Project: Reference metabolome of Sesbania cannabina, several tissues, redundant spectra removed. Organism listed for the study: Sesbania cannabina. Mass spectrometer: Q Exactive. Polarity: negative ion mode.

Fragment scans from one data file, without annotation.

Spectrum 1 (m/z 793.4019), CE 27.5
{"msms": [[59.013, 219], [71.013, 231], [75.007, 95], [85.028, 75], [89.023, 93], [99.008, 167], [113.023, 39], [599.358, 49], [643.349, 68], [793.402, 999]]}

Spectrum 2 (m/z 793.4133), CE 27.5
{"msms": [[59.013, 186], [71.013, 272], [171.102, 227], [199.097, 180], [201.113, 354], [207.102, 181], [225.113, 222], [253.093, 163], [277.217, 999], [311.168, 88]]}

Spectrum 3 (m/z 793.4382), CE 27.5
{"msms": [[59.013, 264], [71.013, 276], [75.007, 103], [85.028, 113], [89.023, 101], [95.013, 46], [99.008, 173], [101.023, 111], [113.023, 93], [793.438, 999]]}

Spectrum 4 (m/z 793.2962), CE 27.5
{"msms": [[73.028, 64], [99.007, 24], [99.925, 101], [116.927, 999], [117.018, 121], [117.928, 43]]}

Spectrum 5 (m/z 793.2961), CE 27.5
{"msms": [[73.028, 44], [99.008, 24], [99.925, 106], [116.927, 999], [117.018, 90], [117.928, 44]]}

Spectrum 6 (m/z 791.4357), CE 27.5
{"msms": [[78.958, 284], [80.964, 369], [96.959, 447], [152.995, 298], [209.118, 999], [249.110, 392], [277.217, 844], [279.198, 479], [293.212, 924], [791.434, 285]]}

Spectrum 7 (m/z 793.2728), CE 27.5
{"msms": [[59.013, 54], [172.001, 70], [277.216, 90], [291.196, 57], [460.191, 118], [461.196, 105], [475.216, 64], [519.204, 162], [621.272, 999], [622.275, 186]]}

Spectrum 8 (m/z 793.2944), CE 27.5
{"msms": [[59.013, 507], [134.060, 338], [293.093, 276], [319.130, 205], [560.203, 333], [592.232, 393], [641.261, 169], [685.251, 166], [717.278, 999], [749.305, 170]]}

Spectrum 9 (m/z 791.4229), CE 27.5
{"msms": [[59.013, 240], [71.013, 297], [75.008, 115], [85.028, 136], [89.023, 105], [95.013, 51], [99.008, 146], [101.023, 118], [113.023, 99], [791.423, 999]]}

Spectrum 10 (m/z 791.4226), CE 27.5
{"msms": [[57.033, 330], [99.044, 230], [101.023, 91], [125.023, 284], [485.328, 999], [486.331, 117], [527.338, 174], [647.380, 226], [689.392, 146], [791.424, 81]]}

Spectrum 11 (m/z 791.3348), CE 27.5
{"msms": [[59.013, 551], [71.013, 267], [73.028, 143], [96.959, 107], [101.023, 166], [113.023, 97], [457.281, 135], [499.291, 999], [500.294, 149], [569.387, 144]]}

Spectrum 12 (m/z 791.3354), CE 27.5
{"msms": [[59.013, 466], [71.013, 384], [73.028, 170], [75.007, 198], [85.028, 250], [99.008, 106], [101.023, 114], [113.023, 225], [747.344, 999], [748.346, 204]]}
